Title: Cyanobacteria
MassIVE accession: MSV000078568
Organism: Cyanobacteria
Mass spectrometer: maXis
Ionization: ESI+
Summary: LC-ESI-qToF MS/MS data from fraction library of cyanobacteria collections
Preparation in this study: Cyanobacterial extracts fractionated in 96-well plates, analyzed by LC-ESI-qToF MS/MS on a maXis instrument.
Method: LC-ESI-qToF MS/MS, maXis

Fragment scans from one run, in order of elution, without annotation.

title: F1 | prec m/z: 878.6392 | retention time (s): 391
ProductMz,Int.
878.634,1.000
862.589,0.113
825.247,0.120
809.508,0.110
806.968,0.113
560.928,0.105
527.850,0.105
463.231,0.113
351.190,0.107
345.129,0.123
301.180,0.110
270.984,0.105
255.092,0.113
226.950,0.105
220.127,0.120
177.110,0.120
133.090,0.199
117.088,0.120
END

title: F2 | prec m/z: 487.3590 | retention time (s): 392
ProductMz,Int.
487.359,1.000
485.797,0.028
485.339,0.084
485.284,0.026
461.271,0.035
453.795,0.078
453.491,0.029
453.287,0.104
447.943,0.027
442.195,0.028
371.239,0.028
355.199,0.029
349.275,0.027
258.140,0.034
233.065,0.040
224.107,0.030
166.091,0.045
133.082,0.026
END

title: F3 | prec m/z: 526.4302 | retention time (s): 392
ProductMz,Int.
526.428,0.626
524.422,0.103
510.404,0.444
509.476,0.130
509.406,1.000
500.985,0.109
492.252,0.098
473.266,0.098
434.304,0.098
409.194,0.122
328.200,0.212
327.201,0.301
315.286,0.169
227.235,0.100
221.140,0.109
195.103,0.122
177.110,0.096
133.087,0.214
END

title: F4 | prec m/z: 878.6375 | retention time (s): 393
ProductMz,Int.
878.638,1.000
740.446,0.169
724.470,0.216
608.883,0.192
579.246,0.165
575.297,0.173
465.229,0.177
439.166,0.180
351.197,0.353
346.231,0.173
303.186,0.204
255.910,0.184
228.238,0.177
226.945,0.337
200.105,0.161
177.118,0.165
175.100,0.192
133.083,0.271
END

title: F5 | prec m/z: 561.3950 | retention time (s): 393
ProductMz,Int.
561.396,1.000
519.197,0.038
517.246,0.042
517.091,0.037
500.691,0.036
459.162,0.035
458.787,0.036
362.862,0.047
357.133,0.035
352.193,0.035
325.153,0.044
306.864,0.039
288.922,0.061
286.999,0.040
239.095,0.039
227.085,0.051
220.945,0.043
189.172,0.038
END

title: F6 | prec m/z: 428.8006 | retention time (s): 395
ProductMz,Int.
421.287,0.212
420.800,0.188
420.288,0.198
403.226,0.127
330.190,0.252
329.689,0.285
329.188,1.000
296.186,0.132
265.168,0.169
254.142,0.134
240.118,0.129
232.124,0.216
227.238,0.158
226.950,0.205
177.110,0.193
167.093,0.129
155.098,0.134
146.094,0.122
END

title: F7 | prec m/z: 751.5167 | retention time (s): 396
ProductMz,Int.
751.518,1.000
749.580,0.007
748.571,0.008
747.563,0.016
END

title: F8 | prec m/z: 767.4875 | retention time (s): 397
ProductMz,Int.
767.490,1.000
765.478,0.090
729.257,0.133
692.769,0.115
672.892,0.115
640.765,0.092
623.805,0.120
602.154,0.094
508.165,0.138
376.847,0.097
319.138,0.092
291.240,0.087
273.135,0.090
261.026,0.113
233.069,0.122
216.926,0.103
166.026,0.103
44.962,0.094
END

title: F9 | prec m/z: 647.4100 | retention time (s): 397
ProductMz,Int.
647.411,1.000
645.758,0.093
645.242,0.078
638.264,0.132
596.745,0.093
577.418,0.072
537.233,0.072
535.247,0.104
509.826,0.072
501.235,0.078
475.307,0.070
467.356,0.072
444.919,0.072
313.136,0.080
263.088,0.077
226.951,0.116
203.055,0.075
201.030,0.073
END

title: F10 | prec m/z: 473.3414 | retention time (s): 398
ProductMz,Int.
473.344,1.000
471.276,0.060
470.292,0.049
460.289,0.051
417.843,0.054
387.762,0.052
374.729,0.049
373.721,0.068
373.212,0.080
362.733,0.069
297.128,0.064
279.061,0.061
276.157,0.047
243.811,0.048
233.129,0.058
199.126,0.051
173.083,0.050
166.085,0.055
END

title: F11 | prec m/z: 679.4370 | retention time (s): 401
ProductMz,Int.
679.440,1.000
677.483,0.099
676.247,0.097
673.279,0.091
640.442,0.087
635.406,0.085
635.205,0.093
617.597,0.103
610.913,0.085
576.600,0.107
568.410,0.107
535.228,0.105
489.109,0.085
347.269,0.105
285.071,0.087
282.235,0.097
277.092,0.105
267.191,0.091
END

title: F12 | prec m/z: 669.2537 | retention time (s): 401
ProductMz,Int.
669.250,0.255
667.480,0.192
666.542,0.060
666.471,0.582
665.574,0.084
665.468,1.000
663.738,0.066
645.256,0.067
595.219,0.071
568.228,0.286
533.210,0.102
525.252,0.094
523.211,0.070
518.056,0.063
507.815,0.058
327.869,0.070
312.116,0.056
251.043,0.064
END

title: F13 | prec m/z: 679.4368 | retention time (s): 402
ProductMz,Int.
679.437,1.000
677.481,0.140
677.431,0.079
668.234,0.085
659.455,0.083
635.396,0.079
612.824,0.077
604.012,0.075
597.475,0.101
549.827,0.075
504.904,0.091
477.241,0.099
472.799,0.089
453.152,0.077
403.054,0.093
394.679,0.110
339.301,0.075
171.112,0.095
END

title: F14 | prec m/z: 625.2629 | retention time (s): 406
ProductMz,Int.
625.266,0.493
623.452,0.206
622.446,0.442
621.445,1.000
620.444,0.195
608.260,0.129
575.234,0.325
565.255,0.123
554.438,0.098
553.426,0.458
548.243,0.136
547.233,0.123
545.760,0.100
538.216,0.125
476.219,0.113
376.172,0.110
215.136,0.102
133.089,0.108
END

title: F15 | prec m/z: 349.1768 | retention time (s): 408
ProductMz,Int.
349.177,1.000
310.207,0.049
309.205,0.320
289.934,0.058
284.064,0.044
281.069,0.044
261.892,0.058
235.203,0.057
202.945,0.066
177.112,0.057
111.117,0.055
END

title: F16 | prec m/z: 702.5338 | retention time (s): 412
ProductMz,Int.
702.535,1.000
691.822,0.056
686.503,0.109
685.606,0.061
685.513,0.213
650.785,0.055
637.410,0.056
563.042,0.059
554.358,0.075
503.314,0.082
414.267,0.059
353.244,0.065
344.190,0.063
313.278,0.058
309.203,0.078
177.115,0.146
158.966,0.118
133.087,0.167
END

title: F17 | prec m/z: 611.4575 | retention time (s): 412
ProductMz,Int.
611.459,1.000
609.392,0.227
609.305,0.149
609.223,0.141
598.462,0.391
597.457,0.785
592.650,0.129
553.461,0.134
551.747,0.129
525.781,0.119
415.258,0.402
387.058,0.139
351.656,0.144
312.250,0.129
234.008,0.131
221.144,0.119
183.208,0.126
177.112,0.124
END

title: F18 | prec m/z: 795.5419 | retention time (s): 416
ProductMz,Int.
795.541,1.000
791.588,0.092
743.688,0.068
726.196,0.071
667.344,0.052
618.230,0.052
530.813,0.049
522.846,0.050
467.546,0.050
381.676,0.061
318.999,0.059
254.946,0.049
243.934,0.049
231.130,0.050
226.965,0.073
226.917,0.051
148.963,0.056
107.965,0.055
END

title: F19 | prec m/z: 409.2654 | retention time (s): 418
ProductMz,Int.
409.266,1.000
407.176,0.091
406.262,0.065
389.658,0.074
368.223,0.070
331.946,0.064
329.229,0.064
324.196,0.064
307.670,0.068
307.176,0.079
297.904,0.061
254.943,0.070
221.132,0.082
211.097,0.067
113.134,0.088
112.076,0.064
107.974,0.080
106.065,0.067
END

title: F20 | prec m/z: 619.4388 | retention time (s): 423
ProductMz,Int.
619.439,1.000
616.506,0.046
554.776,0.055
545.203,0.060
538.837,0.049
519.245,0.049
506.794,0.054
489.009,0.051
487.166,0.055
480.578,0.069
439.922,0.050
430.332,0.060
408.881,0.049
393.210,0.051
285.172,0.064
235.133,0.054
133.982,0.054
128.953,0.049
END

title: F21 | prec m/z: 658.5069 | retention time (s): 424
ProductMz,Int.
658.508,1.000
656.515,0.192
655.501,0.217
654.757,0.192
642.484,0.306
641.486,0.438
638.252,0.272
612.347,0.208
578.257,0.221
566.018,0.221
439.117,0.187
397.238,0.192
358.309,0.187
348.870,0.213
288.912,0.243
258.118,0.204
177.113,0.332
133.085,0.357
END

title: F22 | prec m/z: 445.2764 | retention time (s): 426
ProductMz,Int.
434.172,0.771
433.223,0.639
413.810,0.820
341.266,0.754
319.213,0.721
316.170,0.803
313.176,1.000
311.259,0.771
264.932,0.771
135.092,0.705
END

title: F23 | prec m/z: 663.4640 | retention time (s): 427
ProductMz,Int.
663.465,1.000
659.506,0.016
595.867,0.017
582.288,0.017
565.085,0.016
558.382,0.017
533.757,0.022
529.187,0.017
507.430,0.017
497.264,0.023
428.896,0.017
412.887,0.019
398.838,0.017
348.766,0.018
235.130,0.017
226.947,0.016
213.231,0.016
177.126,0.021
END

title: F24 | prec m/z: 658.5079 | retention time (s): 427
ProductMz,Int.
658.514,1.000
656.275,0.536
655.271,0.785
646.269,0.244
637.258,0.378
609.287,0.230
554.243,0.302
552.242,0.230
549.220,0.254
532.231,0.249
526.288,0.230
493.211,0.306
484.224,0.244
458.202,0.230
390.330,0.230
266.161,0.249
262.869,0.239
247.211,0.254
END

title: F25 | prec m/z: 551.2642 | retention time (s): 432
ProductMz,Int.
551.265,1.000
535.267,0.040
533.255,0.044
524.288,0.036
523.271,0.033
493.259,0.064
480.237,0.041
477.230,0.033
464.216,0.044
463.215,0.112
461.234,0.047
451.253,0.032
450.234,0.042
449.190,0.048
433.230,0.056
371.218,0.038
297.122,0.030
161.122,0.032
END

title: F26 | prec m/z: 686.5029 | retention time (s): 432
ProductMz,Int.
686.504,0.612
684.437,0.159
683.440,0.260
671.489,0.066
670.483,0.153
669.472,0.164
619.430,0.088
618.305,0.068
605.250,0.069
497.304,0.075
256.234,0.197
255.231,1.000
229.066,0.076
201.050,0.073
164.821,0.066
161.053,0.066
133.082,0.066
109.106,0.072
END

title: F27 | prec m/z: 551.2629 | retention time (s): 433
ProductMz,Int.
551.266,1.000
548.354,0.068
523.274,0.164
505.263,0.092
494.259,0.115
477.224,0.087
464.206,0.109
463.219,0.284
450.248,0.099
450.191,0.098
449.190,0.127
436.211,0.076
421.247,0.070
413.283,0.069
304.144,0.069
265.165,0.065
227.235,0.072
105.075,0.065
END

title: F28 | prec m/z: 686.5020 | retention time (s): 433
ProductMz,Int.
686.506,0.779
684.441,0.180
683.429,0.426
670.551,0.102
669.479,0.246
647.473,0.119
622.966,0.117
620.429,0.100
619.441,0.126
549.276,0.105
537.249,0.117
414.871,0.100
279.164,0.102
257.240,0.114
256.233,0.312
255.233,1.000
234.934,0.097
133.086,0.139
END

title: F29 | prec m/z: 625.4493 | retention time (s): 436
ProductMz,Int.
623.507,0.092
623.414,0.115
623.366,0.216
622.548,0.082
545.123,0.089
491.264,0.082
447.223,0.073
444.844,0.076
431.335,0.074
395.221,0.091
311.199,0.066
256.235,0.185
255.967,0.077
255.231,1.000
226.962,0.138
209.124,0.076
177.110,0.071
123.112,0.102
END

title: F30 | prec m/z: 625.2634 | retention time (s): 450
ProductMz,Int.
625.264,1.000
623.375,0.186
623.363,0.191
622.298,0.193
607.270,0.150
553.237,0.382
537.197,0.130
534.219,0.139
533.218,0.452
523.220,0.132
516.259,0.114
489.222,0.136
480.245,0.111
462.211,0.111
459.231,0.120
451.205,0.116
441.325,0.123
198.117,0.116
END

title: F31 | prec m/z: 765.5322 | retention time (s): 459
ProductMz,Int.
765.532,1.000
761.576,0.057
703.867,0.074
701.398,0.070
699.775,0.068
680.280,0.066
606.602,0.066
601.276,0.066
440.974,0.066
425.067,0.070
424.900,0.057
396.710,0.074
359.201,0.064
350.899,0.068
288.926,0.092
267.045,0.064
226.955,0.086
END

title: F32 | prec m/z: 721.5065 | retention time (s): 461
ProductMz,Int.
721.505,1.000
719.498,0.038
719.213,0.027
717.555,0.025
704.347,0.025
697.292,0.024
599.330,0.023
585.113,0.024
566.902,0.022
518.795,0.023
515.894,0.022
434.935,0.023
355.267,0.031
311.916,0.022
226.950,0.047
175.954,0.022
158.968,0.042
107.964,0.022
END

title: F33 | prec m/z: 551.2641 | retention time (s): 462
ProductMz,Int.
551.266,1.000
549.242,0.084
548.838,0.051
548.507,0.054
535.261,0.049
533.253,0.108
527.997,0.079
523.260,0.056
522.229,0.049
518.287,0.058
505.262,0.057
474.219,0.048
376.171,0.056
373.167,0.047
303.821,0.050
263.133,0.065
199.093,0.060
142.062,0.052
END

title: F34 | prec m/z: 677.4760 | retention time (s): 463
ProductMz,Int.
677.481,1.000
664.216,0.094
663.729,0.086
637.314,0.109
635.319,0.075
585.987,0.077
444.185,0.100
440.895,0.073
395.241,0.092
381.661,0.115
373.136,0.094
368.334,0.079
367.243,0.079
348.283,0.083
266.976,0.123
247.204,0.081
226.947,0.075
177.118,0.096
END

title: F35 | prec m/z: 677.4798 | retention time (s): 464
ProductMz,Int.
677.481,1.000
673.544,0.066
661.455,0.090
645.879,0.066
620.385,0.101
597.237,0.066
588.258,0.072
553.791,0.070
460.819,0.088
447.914,0.070
392.862,0.066
377.903,0.086
343.231,0.092
293.895,0.085
283.132,0.096
247.198,0.083
226.956,0.068
149.095,0.090
END

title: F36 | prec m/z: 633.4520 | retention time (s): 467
ProductMz,Int.
633.452,1.000
630.545,0.080
624.258,0.050
595.347,0.068
579.137,0.050
530.248,0.057
502.261,0.057
496.262,0.059
372.909,0.052
355.196,0.060
335.204,0.055
264.278,0.056
263.240,0.065
226.944,0.052
221.135,0.075
177.118,0.059
174.987,0.054
159.115,0.057
END

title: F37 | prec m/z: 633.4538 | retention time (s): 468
ProductMz,Int.
633.454,1.000
630.507,0.059
629.436,0.046
623.920,0.047
620.282,0.047
605.216,0.050
575.121,0.038
511.212,0.051
430.909,0.056
415.236,0.042
355.890,0.037
309.187,0.037
301.184,0.037
299.198,0.044
226.948,0.047
173.015,0.045
140.076,0.054
82.045,0.045
END

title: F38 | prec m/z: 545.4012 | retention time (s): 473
ProductMz,Int.
545.399,1.000
543.313,0.061
534.226,0.056
530.428,0.055
497.410,0.052
496.328,0.061
478.233,0.055
477.227,0.094
458.259,0.053
435.250,0.052
435.217,0.051
350.146,0.055
321.928,0.055
267.120,0.060
261.158,0.073
226.956,0.053
209.038,0.052
160.138,0.058
END

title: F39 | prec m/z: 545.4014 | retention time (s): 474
ProductMz,Int.
545.401,1.000
534.222,0.060
511.554,0.044
498.494,0.086
481.249,0.056
425.203,0.064
421.182,0.045
389.206,0.048
379.243,0.078
362.923,0.051
335.255,0.072
289.131,0.062
283.266,0.046
271.080,0.048
224.972,0.070
172.992,0.057
155.960,0.050
149.100,0.059
END

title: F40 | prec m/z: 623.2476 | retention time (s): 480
ProductMz,Int.
623.249,1.000
621.457,0.093
585.756,0.069
563.226,0.069
551.249,0.064
547.254,0.068
537.250,0.070
536.238,0.242
524.238,0.075
518.243,0.063
516.269,0.059
507.202,0.064
501.236,0.068
492.215,0.104
491.211,0.304
477.226,0.148
253.198,0.058
242.192,0.056
END

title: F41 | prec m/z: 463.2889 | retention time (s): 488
ProductMz,Int.
461.334,0.375
445.317,0.719
393.208,0.703
385.235,1.000
357.198,0.578
323.169,0.687
304.241,0.860
287.138,0.625
238.109,0.625
127.036,0.625
END

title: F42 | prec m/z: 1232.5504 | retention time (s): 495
ProductMz,Int.
1034.796,0.027
631.255,0.145
625.361,0.029
625.288,0.156
624.819,0.033
624.288,0.436
623.284,1.000
611.271,0.082
610.269,0.304
609.348,0.035
609.268,0.721
606.282,0.032
605.268,0.058
592.255,0.054
591.255,0.062
582.657,0.041
581.231,0.027
531.237,0.040
END

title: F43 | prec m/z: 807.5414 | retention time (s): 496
ProductMz,Int.
807.542,1.000
775.136,0.046
691.183,0.045
679.196,0.044
662.264,0.044
637.173,0.053
624.994,0.057
614.145,0.050
593.168,0.050
577.203,0.041
571.195,0.049
534.880,0.062
527.078,0.044
387.218,0.054
377.238,0.053
284.267,0.057
283.266,0.046
242.914,0.047
END

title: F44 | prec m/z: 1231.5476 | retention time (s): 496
ProductMz,Int.
1048.151,0.035
763.142,0.035
671.819,0.039
641.189,0.036
632.245,0.050
631.256,0.054
625.290,0.128
624.288,0.469
623.285,1.000
623.070,0.036
611.276,0.105
610.274,0.311
609.269,0.766
605.273,0.094
592.273,0.037
591.257,0.058
459.222,0.035
226.948,0.037
END

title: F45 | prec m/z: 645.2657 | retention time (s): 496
ProductMz,Int.
645.266,1.000
582.231,0.144
581.760,0.109
581.212,0.287
572.237,0.220
570.196,0.091
563.226,0.113
557.234,0.098
549.211,0.107
544.120,0.098
525.211,0.087
470.063,0.089
460.217,0.087
447.253,0.089
364.122,0.098
364.080,0.089
158.959,0.089
142.943,0.084
END

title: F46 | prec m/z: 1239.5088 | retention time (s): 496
ProductMz,Int.
1173.095,0.080
649.257,0.073
637.359,0.092
633.258,0.135
632.254,0.487
631.499,0.075
631.339,0.094
631.251,1.000
624.294,0.135
623.282,0.239
613.245,0.094
609.252,0.161
587.305,0.123
587.264,0.118
544.241,0.108
538.215,0.101
537.214,0.084
397.257,0.073
END

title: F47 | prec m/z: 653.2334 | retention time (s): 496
ProductMz,Int.
653.232,1.000
651.411,0.128
651.243,0.138
650.435,0.137
649.450,0.115
635.213,0.099
624.278,0.103
621.213,0.111
620.673,0.096
603.191,0.115
599.247,0.099
594.230,0.121
577.220,0.113
559.210,0.214
537.222,0.101
379.912,0.113
233.187,0.092
158.965,0.099
END

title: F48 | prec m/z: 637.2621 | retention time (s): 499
ProductMz,Int.
637.263,1.000
635.380,0.098
564.237,0.157
563.231,0.201
539.241,0.112
538.217,0.105
537.246,0.184
536.240,0.331
524.241,0.105
503.236,0.137
501.228,0.134
492.213,0.344
491.207,0.250
478.231,0.157
446.244,0.116
362.928,0.110
243.917,0.096
226.950,0.188
END

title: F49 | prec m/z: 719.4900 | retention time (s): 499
ProductMz,Int.
719.490,1.000
695.910,0.024
675.114,0.022
648.887,0.023
604.173,0.023
508.825,0.021
458.774,0.023
430.909,0.029
392.879,0.021
362.922,0.022
359.756,0.022
313.217,0.029
284.267,0.041
247.201,0.026
226.951,0.024
184.077,0.025
175.954,0.023
140.064,0.022
END

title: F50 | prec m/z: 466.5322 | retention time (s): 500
ProductMz,Int.
466.535,1.000
464.256,0.082
463.302,0.150
448.242,0.062
447.438,0.054
408.188,0.050
336.663,0.070
291.124,0.056
273.148,0.102
245.062,0.056
243.246,0.052
242.282,0.062
240.893,0.052
221.917,0.066
211.004,0.050
173.135,0.057
130.160,0.102
END

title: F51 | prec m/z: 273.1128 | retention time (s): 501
ProductMz,Int.
271.323,0.118
271.189,0.162
271.146,0.151
271.136,0.198
271.122,0.119
271.078,1.000
255.188,0.078
242.117,0.079
236.217,0.096
231.894,0.079
230.938,0.083
226.944,0.100
225.893,0.079
217.190,0.112
158.960,0.319
147.125,0.079
135.006,0.123
112.025,0.078
END

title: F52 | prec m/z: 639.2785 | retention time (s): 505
ProductMz,Int.
639.279,1.000
637.266,0.149
566.247,0.044
565.246,0.098
539.265,0.112
538.255,0.110
537.244,0.048
523.232,0.041
522.253,0.058
521.250,0.111
503.243,0.050
494.258,0.053
493.258,0.049
492.212,0.047
466.233,0.058
465.230,0.051
452.219,0.057
420.230,0.051
END

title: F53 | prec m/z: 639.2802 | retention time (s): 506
ProductMz,Int.
639.281,1.000
621.263,0.021
566.246,0.044
565.245,0.070
547.230,0.019
539.261,0.032
538.255,0.076
537.247,0.028
521.249,0.041
504.248,0.018
503.241,0.026
493.253,0.039
492.213,0.027
467.237,0.019
466.233,0.051
465.229,0.048
452.217,0.020
451.211,0.039
END

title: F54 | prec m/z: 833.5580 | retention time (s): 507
ProductMz,Int.
833.557,1.000
831.496,0.071
831.267,0.078
830.636,0.115
788.983,0.076
727.468,0.067
686.257,0.078
607.901,0.071
583.248,0.076
550.596,0.087
468.881,0.080
391.758,0.071
362.924,0.074
323.122,0.066
294.878,0.083
226.983,0.076
226.952,0.124
204.057,0.092
END

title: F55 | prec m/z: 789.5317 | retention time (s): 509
ProductMz,Int.
789.536,1.000
744.412,0.063
651.359,0.054
624.274,0.054
620.019,0.055
592.457,0.052
548.302,0.047
522.233,0.058
515.899,0.058
413.085,0.048
335.310,0.057
311.256,0.044
299.921,0.044
294.934,0.044
273.148,0.044
265.957,0.053
217.936,0.044
158.964,0.045
END

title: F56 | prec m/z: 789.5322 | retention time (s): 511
ProductMz,Int.
789.528,1.000
787.605,0.051
751.002,0.049
727.528,0.036
546.258,0.037
515.885,0.038
503.229,0.042
491.198,0.043
405.784,0.046
404.322,0.041
365.879,0.039
309.276,0.038
308.956,0.038
294.988,0.039
265.962,0.043
217.123,0.056
158.962,0.056
90.978,0.041
END

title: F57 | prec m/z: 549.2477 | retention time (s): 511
ProductMz,Int.
549.252,1.000
525.919,0.066
522.246,0.147
521.287,0.060
521.252,0.182
520.191,0.065
517.726,0.063
509.983,0.075
506.247,0.053
481.271,0.057
436.252,0.054
435.130,0.068
434.226,0.053
417.669,0.074
412.240,0.083
410.206,0.053
240.878,0.053
233.017,0.065
END

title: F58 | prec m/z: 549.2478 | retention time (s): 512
ProductMz,Int.
549.250,1.000
547.357,0.041
546.486,0.041
545.505,0.040
544.334,0.042
540.839,0.051
531.273,0.041
527.993,0.044
522.249,0.046
521.248,0.151
507.305,0.042
447.224,0.046
434.512,0.060
359.209,0.047
302.172,0.040
288.925,0.041
226.953,0.045
223.114,0.042
END

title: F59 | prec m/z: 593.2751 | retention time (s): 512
ProductMz,Int.
593.274,1.000
591.401,0.061
577.247,0.070
575.422,0.062
573.409,0.070
564.255,0.058
556.280,0.058
550.266,0.087
535.256,0.083
534.253,0.111
533.256,0.116
506.230,0.075
489.242,0.071
460.219,0.073
447.224,0.065
360.897,0.070
309.124,0.058
177.166,0.063
END

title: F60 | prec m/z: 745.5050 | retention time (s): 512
ProductMz,Int.
745.507,1.000
732.427,0.028
731.501,0.030
676.792,0.031
674.340,0.026
595.789,0.041
541.681,0.029
539.243,0.027
521.265,0.027
469.952,0.030
336.032,0.027
330.907,0.028
311.284,0.027
311.157,0.025
294.947,0.028
269.036,0.027
226.948,0.056
184.080,0.029
END
